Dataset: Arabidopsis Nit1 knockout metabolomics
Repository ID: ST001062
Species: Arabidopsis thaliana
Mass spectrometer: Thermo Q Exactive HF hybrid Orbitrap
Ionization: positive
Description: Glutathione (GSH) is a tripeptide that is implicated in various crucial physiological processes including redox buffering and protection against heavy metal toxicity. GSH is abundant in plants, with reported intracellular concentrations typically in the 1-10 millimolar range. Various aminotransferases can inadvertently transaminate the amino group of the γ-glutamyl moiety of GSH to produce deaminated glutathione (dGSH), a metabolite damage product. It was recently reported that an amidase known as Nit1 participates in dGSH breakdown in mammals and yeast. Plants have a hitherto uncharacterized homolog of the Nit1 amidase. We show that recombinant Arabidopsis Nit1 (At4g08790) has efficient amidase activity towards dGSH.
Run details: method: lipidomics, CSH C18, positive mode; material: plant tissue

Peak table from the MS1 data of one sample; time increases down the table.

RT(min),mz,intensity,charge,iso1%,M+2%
8.17,413.267,1.7e6,-,-,-
8.18,951.727,1.1e6,1,70,23
8.18,226.952,5.7e5,-,-,-
8.19,163.133,1.8e6,-,-,-
8.19,214.109,4.5e5,-,-,-
8.20,721.627,7.8e5,-,-,-
8.21,966.264,2.8e6,1,95,80
8.21,367.227,5.3e5,1,33,-
8.21,929.745,5.1e5,1,51,-
8.21,710.645,4.7e5,1,47,-
8.22,226.253,4.7e5,-,-,-
8.23,688.640,3.9e6,-,-,-
8.23,690.647,5.5e5,-,-,-
8.24,214.074,6.2e5,-,-,-
8.25,846.294,3.1e6,1,76,67
8.25,597.489,3.0e6,1,51,-
8.25,689.644,2.0e6,-,-,-
8.25,599.503,6.4e5,1,38,-
8.25,595.472,6.2e5,1,50,-
8.26,646.614,1.1e6,1,59,9
8.27,694.636,6.5e5,1,25,-
8.27,401.290,2.9e6,-,-,-
8.27,156.113,1.1e6,-,-,-
8.27,879.665,4.9e5,-,-,-
8.28,946.772,6.8e5,1,68,-
8.28,924.746,5.9e5,1,53,-
8.28,208.172,5.3e5,-,-,-
8.30,425.378,3.0e6,1,32,-
8.30,553.441,2.6e6,1,50,15
8.30,695.613,2.4e6,1,50,17
8.30,663.608,1.9e6,1,52,-
8.30,878.662,8.1e5,-,-,-
8.30,402.294,7.5e5,1,13,-
8.30,445.383,4.6e5,-,-,-
8.30,858.721,3.9e6,1,58,21
8.30,268.219,1.6e6,2,31,-
8.30,768.724,1.1e6,1,68,-
8.30,812.581,8.9e5,1,74,-
8.30,134.358,7.3e5,-,-,-
8.30,882.734,7.2e5,-,-,-
8.30,367.268,7.0e5,-,-,-
8.30,408.371,6.5e5,-,-,-
8.30,595.490,6.1e5,-,-,-
8.30,462.857,4.9e5,-,-,-
8.30,134.362,4.8e5,-,-,-
8.30,134.107,4.6e5,-,-,-
8.30,444.375,4.4e5,-,-,-
8.31,711.425,6.9e5,-,-,-
8.32,391.336,1.4e6,1,31,-
8.32,413.321,6.4e5,1,29,-
8.32,188.055,1.0e6,-,-,-
8.32,216.096,8.3e5,-,-,-
8.32,457.384,7.7e5,-,-,-
8.32,393.352,7.2e5,-,-,-
8.32,261.258,6.3e5,-,-,-
8.32,673.593,5.0e5,-,-,-
8.32,243.211,5.0e5,-,-,-
8.32,151.148,4.8e5,-,-,-
8.33,200.074,9.9e5,-,-,-
8.34,409.383,4.8e6,1,30,-
8.34,217.195,4.1e6,1,20,-
8.34,381.352,4.1e6,1,30,-
8.34,149.133,4.1e6,1,10,-
8.34,327.305,3.6e6,1,24,-
8.34,259.242,3.4e6,1,22,-
8.34,189.164,3.4e6,-,-,-
8.34,179.420,3.3e6,-,-,-
8.34,203.180,3.3e6,1,13,-
8.34,191.180,3.3e6,1,14,-
8.34,177.164,2.9e6,1,18,-
8.34,531.493,2.8e6,1,37,-
8.34,205.195,2.8e6,1,18,-
8.34,599.555,2.8e6,1,39,-
8.34,163.148,2.4e6,-,-,-
8.34,545.509,2.4e6,1,36,-
8.34,231.211,2.3e6,-,-,-
8.34,407.368,2.3e6,-,-,-
8.34,395.368,2.2e6,1,43,-
8.34,749.623,2.2e6,1,50,-
8.34,273.258,2.1e6,1,26,-
8.34,463.431,1.9e6,-,-,-
8.34,285.258,1.9e6,1,11,-
8.34,743.682,1.9e6,1,36,-
8.34,135.117,1.6e6,-,-,-
8.34,353.321,1.5e6,1,31,-
8.34,257.227,1.5e6,-,-,-
8.34,449.415,1.4e6,1,46,-
8.34,245.227,1.4e6,1,18,-
8.34,137.133,1.4e6,-,-,-
8.34,325.289,1.4e6,1,36,-
8.34,161.133,1.3e6,-,-,-
8.34,271.242,1.3e6,-,-,-
8.34,489.446,1.3e6,-,-,-
8.34,421.383,1.3e6,1,31,-
8.34,339.305,1.2e6,-,-,-
8.34,313.289,1.2e6,-,-,-
8.34,740.696,1.1e6,-,-,-
8.34,355.336,1.1e6,1,18,-
8.34,693.799,1.0e6,-,-,-
8.34,147.117,1.0e6,-,-,-
8.34,464.434,1.0e6,-,-,-
8.34,175.148,9.5e5,-,-,-
8.34,170.405,9.4e5,-,-,-
8.34,423.399,8.9e5,-,-,-
8.34,159.117,8.8e5,-,-,-
8.34,219.211,8.6e5,-,-,-
8.34,133.101,7.9e5,-,-,-
8.34,543.493,7.5e5,-,-,-
8.34,287.274,7.5e5,-,-,-
8.34,573.540,7.4e5,-,-,-
8.34,299.274,7.2e5,-,-,-
8.34,229.195,7.1e5,-,-,-
8.34,215.180,6.5e5,-,-,-
8.34,1144.349,6.3e5,1,108,-
8.34,128.062,6.1e5,-,-,-
8.34,557.509,6.1e5,-,-,-
8.34,587.556,6.0e5,-,-,-
8.34,170.410,5.5e5,-,-,-
8.34,435.399,5.5e5,-,-,-
8.34,571.525,5.4e5,-,-,-
8.34,145.101,5.4e5,-,-,-
8.34,123.117,5.3e5,-,-,-
8.34,694.756,5.2e5,-,-,-
8.34,741.746,5.2e5,-,-,-
8.34,170.656,5.0e5,-,-,-
8.34,367.336,5.0e5,-,-,-
8.34,517.478,4.7e5,-,-,-
8.34,201.164,4.6e5,-,-,-
8.34,383.368,4.6e5,-,-,-
8.34,269.227,4.4e5,-,-,-
8.34,676.604,3.8e6,1,55,-
8.34,850.618,3.3e6,1,55,26
8.34,737.600,2.5e6,1,49,-
8.34,863.674,1.7e6,1,69,-
8.34,475.431,1.1e6,1,47,-
8.34,228.105,8.4e5,-,-,-
8.34,461.414,7.9e5,-,-,-
8.34,491.462,7.9e5,-,-,-
8.34,766.651,7.3e5,-,-,-
8.34,693.784,5.8e5,-,-,-
8.35,716.325,4.5e5,-,-,-
8.36,216.095,1.2e6,-,-,-
8.36,233.112,6.1e5,-,-,-
8.36,141.001,4.4e6,1,8,-
8.36,214.102,1.4e6,-,-,-
8.37,219.048,8.1e5,-,-,-
8.37,758.504,4.8e5,-,-,-
8.38,812.655,2.0e6,1,56,-
8.38,981.372,3.5e6,-,-,-
8.38,698.589,1.8e6,1,61,-
8.38,803.710,1.8e6,-,-,-
8.38,798.755,1.3e6,-,-,-
8.38,479.393,7.0e5,-,-,-
8.38,209.081,6.5e5,-,-,-
8.38,171.149,6.4e5,-,-,-
8.39,233.112,9.1e5,-,-,-
8.40,304.211,1.1e6,-,-,-
8.40,1037.343,6.6e5,-,-,-
8.40,279.151,4.8e5,-,-,-
8.41,981.399,4.8e6,1,82,47
8.41,245.074,4.3e6,-,-,-
8.41,245.324,4.1e6,-,-,-
8.41,245.815,3.9e6,2,20,-
8.41,245.573,3.8e6,2,29,-
8.41,965.254,3.0e6,1,78,80
8.41,245.823,2.2e6,2,20,-
8.41,285.010,9.5e5,-,-,-
8.41,1007.289,4.1e6,1,94,96
8.41,1050.356,3.0e6,1,80,79
8.41,225.043,9.7e5,-,-,-
8.41,1038.342,9.4e5,-,-,-
8.41,299.062,8.8e5,-,-,-
8.42,281.051,7.1e5,-,-,-
8.44,714.656,2.9e6,1,52,-
8.44,413.267,1.8e6,-,-,-
8.44,302.145,1.3e6,-,-,-
8.44,646.650,1.2e6,1,50,-
8.44,1024.804,1.1e6,-,-,-
8.45,219.048,9.0e5,-,-,-
8.46,719.611,4.7e5,-,-,-
8.46,846.719,5.0e5,-,-,-
8.48,209.081,9.6e5,-,-,-
8.48,606.489,8.5e5,1,36,-
8.48,951.738,6.9e5,1,83,-
8.49,696.688,2.3e6,1,48,10
8.49,191.071,9.1e5,-,-,-
8.49,216.154,8.0e5,2,13,-
8.49,367.227,7.9e5,1,34,-
8.49,902.589,6.7e5,1,53,-
8.49,658.614,6.0e5,-,-,-
8.49,216.405,4.9e5,-,-,-
8.49,216.161,4.7e5,-,-,-
8.49,638.588,4.4e5,1,62,-
8.49,660.630,7.1e5,1,53,-
8.51,708.687,4.8e5,-,-,-
8.51,795.630,4.3e6,1,63,18
8.51,882.735,4.6e5,1,67,-
8.52,895.680,3.9e6,1,60,23
8.52,840.685,5.9e5,1,63,-
8.52,197.081,5.1e5,-,-,-
8.52,839.669,5.0e5,-,-,-
8.54,800.729,5.1e5,1,55,-
8.55,141.001,4.5e6,1,8,-
8.55,214.102,1.4e6,-,-,-
8.57,150.027,3.0e6,1,4,-
8.57,666.583,1.5e6,1,51,12
8.57,718.687,1.4e6,1,56,14
8.57,836.730,4.7e5,1,63,-
8.58,597.489,1.7e6,1,42,-
8.58,599.505,1.5e6,1,50,13
8.58,324.217,1.2e6,1,22,-
8.58,522.562,5.9e5,1,45,-
8.59,766.651,2.5e6,1,51,-
8.59,749.623,5.9e5,-,-,-
8.60,214.102,1.4e6,-,-,-
8.60,710.646,1.1e6,1,45,-
8.60,214.074,6.9e5,-,-,-
8.64,941.653,1.1e6,1,72,26
8.64,397.384,1.0e6,1,31,-
8.64,715.601,5.9e5,1,56,29
8.64,395.368,5.2e5,1,41,-
8.64,414.270,5.0e5,-,-,-
8.64,712.661,5.0e5,1,52,-
8.64,626.588,4.9e5,1,38,-
8.64,851.675,4.4e5,1,55,31
8.66,163.133,1.8e6,-,-,-
8.68,716.672,3.3e6,1,50,-
8.68,675.591,1.6e6,1,48,12
8.68,635.598,8.4e5,1,39,-
8.68,1041.284,2.0e6,1,99,67
8.68,1040.283,1.7e6,-,-,-
8.68,670.636,1.5e6,1,40,11
8.68,1016.847,1.3e6,1,76,34
8.68,646.651,1.0e6,1,45,15
8.68,739.602,6.3e5,1,46,-
8.68,792.612,6.1e5,1,49,28
8.68,1021.800,4.9e5,1,54,-
8.68,979.759,4.4e5,1,65,-
8.69,439.394,6.2e5,1,42,-
8.71,789.595,1.3e6,1,58,24
8.71,750.631,1.1e6,-,-,-
8.71,191.107,8.4e5,-,-,-
8.71,151.076,5.5e5,-,-,-
8.71,421.384,4.8e5,1,40,-
8.73,920.313,4.1e6,1,88,74
8.73,774.625,3.6e6,1,29,5
8.73,772.614,1.4e6,-,-,-
8.74,281.165,1.0e6,-,-,-
8.74,295.227,4.6e5,-,-,-
8.76,619.619,3.7e6,1,53,12
8.76,191.071,9.4e5,-,-,-
8.76,209.081,9.3e5,-,-,-
8.76,758.002,9.2e5,2,118,-
8.76,409.384,6.4e5,1,37,-
8.77,636.645,1.2e6,1,45,-
8.77,704.635,6.0e5,1,47,-
8.77,862.619,5.7e5,1,86,32
8.77,479.393,5.4e5,-,-,-
8.77,367.336,4.5e5,-,-,-
8.77,680.599,4.4e5,1,64,-
8.77,254.284,5.0e5,-,-,-
8.77,279.145,4.5e5,-,-,-
8.79,214.080,1.6e6,-,-,-
8.80,722.704,6.7e5,1,39,-
8.80,1016.847,6.5e5,-,-,-
8.80,588.478,5.1e5,1,38,-
8.81,141.001,4.1e6,-,-,-
8.81,214.106,5.9e5,-,-,-
8.82,214.101,1.3e6,-,-,-
8.82,1017.850,4.8e5,-,-,-
8.84,782.646,6.4e5,-,-,-
8.84,264.319,4.4e6,2,26,-
8.84,263.829,4.4e6,-,-,-
8.84,264.078,4.4e6,2,33,-
8.84,1105.310,4.2e6,1,99,108
8.84,1082.312,4.2e6,1,100,69
8.84,1124.377,4.2e6,1,92,-
8.84,263.579,4.1e6,-,-,-
8.84,1081.311,3.8e6,-,-,-
8.84,1041.271,3.1e6,1,51,35
8.84,1057.399,3.0e6,-,-,-
8.84,865.688,3.0e6,1,41,-
8.84,264.328,2.6e6,2,24,-
8.84,1040.271,2.4e6,-,-,-
8.84,1055.470,1.8e6,1,97,-
8.84,861.735,1.4e6,-,-,-
8.84,860.732,1.3e6,-,-,-
8.84,1015.586,8.5e5,-,-,-
8.84,1110.363,8.1e5,1,110,-
8.84,397.383,7.9e5,-,-,-
8.84,1054.934,7.1e5,1,103,-
8.85,285.010,8.9e5,-,-,-
8.87,1039.278,2.8e6,-,-,-
8.87,1063.295,2.7e6,-,-,-
8.87,1058.399,1.6e6,-,-,-
8.87,1110.302,7.9e5,-,-,-
8.87,871.679,7.6e5,-,-,-
8.87,1096.325,7.3e5,-,-,-
8.87,867.731,5.0e5,-,-,-
8.89,131.163,2.2e6,-,-,-
8.90,129.102,5.1e5,-,-,-
8.90,806.628,7.0e5,-,-,-
8.90,425.379,5.1e5,-,-,-
8.91,599.504,8.5e5,-,-,-
8.91,708.630,4.5e5,-,-,-
8.93,150.027,3.3e6,-,-,-
8.93,704.635,1.7e6,1,44,-
8.93,920.770,1.4e6,1,40,14
8.93,913.669,1.2e6,1,65,24
8.93,882.735,8.6e5,1,59,10
8.93,919.751,8.4e5,-,-,-
8.93,764.635,8.2e5,1,56,-
8.93,962.820,6.2e5,-,-,-
8.93,963.822,6.1e5,-,-,-
8.93,543.493,5.1e5,-,-,-
8.93,167.034,4.7e5,-,-,-
8.93,716.672,4.4e5,-,-,-
8.93,279.141,4.4e5,-,-,-
8.96,324.217,1.2e6,1,24,-
8.97,187.058,7.7e5,-,-,-
8.98,302.145,1.8e6,-,-,-
8.98,209.081,1.0e6,1,13,-
8.98,611.556,5.0e5,1,40,-
8.99,188.055,7.6e5,-,-,-
9.00,214.102,1.4e6,-,-,-
9.01,413.267,2.8e6,1,24,6
9.01,317.115,5.5e5,-,-,-
9.02,216.923,6.2e5,-,-,-
9.03,1021.800,1.4e6,1,71,29
9.03,191.071,7.6e5,-,-,-
9.03,684.630,4.9e5,1,45,-
9.03,1016.845,1.8e6,1,77,30
9.03,746.002,1.2e6,2,95,-
9.04,214.074,5.6e5,-,-,-
9.06,163.133,1.9e6,1,10,-
9.07,756.703,1.1e6,1,61,16
9.08,686.646,1.1e6,1,44,-
9.08,247.167,5.7e5,-,-,-
9.09,1114.302,1.4e6,1,100,106
9.10,367.227,5.3e5,-,-,-
9.10,634.520,5.0e5,1,55,-
9.11,688.661,7.5e5,1,50,-
9.12,763.677,5.0e5,-,-,-
9.13,196.180,3.2e6,2,18,-
9.13,196.431,2.0e6,-,-,-
9.13,196.186,2.0e6,2,17,-
9.13,196.437,1.3e6,-,-,-
9.13,744.667,1.0e6,1,49,-
9.13,667.618,6.7e5,-,-,-
9.13,205.195,6.7e5,-,-,-
9.13,163.148,6.4e5,-,-,-
9.13,214.106,6.3e5,-,-,-
9.13,489.446,4.5e5,-,-,-
9.14,811.745,1.2e6,1,58,-
9.14,231.211,6.1e5,-,-,-
9.14,273.258,5.9e5,-,-,-
9.14,613.572,5.8e5,-,-,-
9.14,135.117,4.5e5,-,-,-
9.14,214.071,4.5e5,-,-,-
9.14,285.258,4.3e5,-,-,-
9.15,409.383,1.5e6,-,-,-
9.15,341.321,1.5e6,-,-,-
9.15,545.509,1.4e6,-,-,-
9.15,477.446,1.3e6,-,-,-
9.15,395.368,1.3e6,1,35,-
9.15,327.305,1.2e6,1,31,-
9.15,259.242,1.1e6,-,-,-
9.15,189.164,9.5e5,-,-,-
9.15,599.556,8.2e5,1,42,-
9.15,203.180,8.0e5,-,-,-
9.15,792.700,7.8e5,-,-,-
9.15,421.383,7.7e5,1,39,-
9.15,191.180,7.7e5,-,-,-
9.15,478.449,6.8e5,-,-,-
9.15,531.493,6.2e5,-,-,-
9.15,463.430,5.6e5,-,-,-
9.15,245.227,5.5e5,-,-,-
9.15,177.164,5.4e5,-,-,-
9.15,339.305,5.3e5,-,-,-
9.15,668.621,5.3e5,-,-,-
9.15,543.493,5.2e5,-,-,-
9.15,355.336,5.0e5,-,-,-
9.15,407.368,4.6e5,-,-,-
9.15,257.227,4.4e5,-,-,-
9.16,741.617,5.9e5,1,50,-
9.16,805.663,2.3e6,1,61,23
9.16,847.649,8.8e5,1,53,-
9.16,449.415,8.7e5,1,44,-
9.16,381.352,8.6e5,-,-,-
9.16,439.394,4.7e5,-,-,-
9.17,268.300,4.6e6,1,20,-
9.17,768.731,1.8e6,-,-,-
9.17,209.081,1.2e6,-,-,-
9.17,217.195,1.2e6,-,-,-
9.17,747.608,7.6e5,1,41,-
9.17,752.707,7.6e5,-,-,-
9.17,864.633,6.2e5,-,-,-
9.17,247.167,6.0e5,-,-,-
9.17,1043.842,5.5e5,-,-,-
9.17,700.698,5.4e5,1,66,-
